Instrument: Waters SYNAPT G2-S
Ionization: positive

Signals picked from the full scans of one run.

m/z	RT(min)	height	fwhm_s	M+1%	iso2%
250.070	10.93	3.7e2	4	-	-
103.019	10.93	6.3e2	12	-	-
835.224	10.93	4.4e2	5	-	-
113.105	10.93	4.0e2	4	-	-
319.321	10.94	4.8e2	5	-	-
906.238	10.94	6.0e2	2	-	-
391.045	10.94	5.3e2	1	-	-
364.795	10.94	4.3e2	14	49	-
280.115	10.94	4.0e2	4	-	-
760.202	10.95	7.5e2	3	-	-
124.023	10.95	4.3e2	4	-	-
343.776	10.95	3.8e2	11	-	-
610.168	10.95	7.8e2	2	-	-
447.122	10.95	4.4e2	5	-	-
612.173	10.95	4.0e2	2	-	-
311.041	10.95	5.5e2	4	-	-
455.108	10.95	4.6e2	2	-	-
104.998	10.96	6.3e2	4	-	-
321.238	10.96	5.4e2	1	-	-
471.085	10.96	3.7e2	1	-	-
321.755	10.97	7.6e2	8	-	-
759.211	10.97	6.6e2	3	-	-
833.223	10.97	5.7e2	4	-	-
365.299	10.97	5.0e2	1	-	-
343.279	10.98	5.7e2	3	-	-
319.322	10.99	4.0e2	9	-	-
278.715	10.99	5.2e2	2	-	-
350.109	10.99	4.7e2	3	-	-
299.718	10.99	4.4e2	4	-	-
313.031	10.99	3.7e2	3	-	-
686.192	11.00	5.7e2	2	-	-
610.168	11.00	4.9e2	1	-	-
132.016	11.00	3.9e2	2	-	-
281.146	11.00	5.6e2	3	-	-
280.114	11.01	3.8e2	3	-	-
300.234	11.01	7.5e2	10	-	-
237.052	11.01	7.2e2	2	-	-
832.222	11.02	6.9e2	9	-	-
262.057	11.02	5.9e2	8	-	-
364.796	11.02	5.1e2	7	-	-
364.181	11.02	4.1e2	2	-	-
514.527	11.03	5.4e2	2	-	-
832.236	11.04	4.2e2	7	-	-
237.054	11.04	7.5e2	11	-	-
305.298	11.04	4.9e2	8	-	-
136.010	11.05	4.4e2	10	-	-
447.118	11.09	3.9e2	5	-	-
300.736	11.09	3.8e2	4	-	-
384.258	11.11	5.3e2	6	-	-
410.270	11.11	4.6e2	6	-	-
337.087	11.12	5.1e2	9	-	-
136.008	11.12	4.8e2	8	-	-
364.281	11.12	3.8e2	10	-	-
299.720	11.12	4.0e2	3	-	-
385.801	11.13	5.1e2	3	-	-
62.989	11.13	4.6e2	2	-	-
610.171	11.14	6.7e2	5	-	-
367.229	11.14	6.2e2	3	-	-
908.240	11.14	4.2e2	2	-	-
455.108	11.16	5.4e2	3	-	-
361.086	11.16	8.1e2	13	-	-
104.999	11.16	4.3e2	1	-	-
250.073	11.17	5.9e2	2	-	-
906.242	11.17	4.7e2	2	-	-
364.790	11.17	3.9e2	2	-	-
407.836	11.17	3.7e2	1	-	-
321.239	11.17	4.5e2	4	-	-
79.053	11.17	3.8e2	2	-	-
269.111	11.18	7.9e2	11	-	-
907.242	11.18	4.7e2	2	-	-
279.133	11.18	4.6e2	1	-	-
334.331	11.18	5.5e2	6	-	-
338.167	11.18	4.0e2	3	-	-
262.060	11.18	4.8e2	2	-	-
471.082	11.19	5.1e2	1	-	-
150.025	11.19	3.7e2	2	-	-
237.054	11.19	6.3e2	3	-	-
107.014	11.19	4.0e2	7	-	-
350.107	11.19	3.7e2	3	-	-
832.222	11.20	8.4e2	16	-	-
103.019	11.20	8.4e2	7	-	-
385.801	11.21	4.0e2	4	-	-
514.527	11.21	5.8e2	4	-	-
257.192	11.21	5.6e2	2	-	-
342.758	11.21	5.3e2	2	-	-
429.113	11.21	5.2e2	3	-	-
161.049	11.21	4.2e2	1	-	-
410.272	11.22	4.3e2	5	-	-
343.276	11.22	6.1e2	3	-	-
299.719	11.22	4.7e2	3	-	-
486.498	11.22	3.9e2	1	30	-
136.009	11.22	4.8e2	6	-	-
364.793	11.23	4.9e2	1	-	-
295.125	11.23	4.1e2	3	-	-
760.202	11.24	7.5e2	8	-	-
324.188	11.24	8.2e2	14	-	-
262.061	11.24	4.0e2	1	-	-
300.233	11.24	6.7e2	1	54	-
278.714	11.25	8.4e2	7	-	-
147.044	11.25	4.5e2	4	-	-
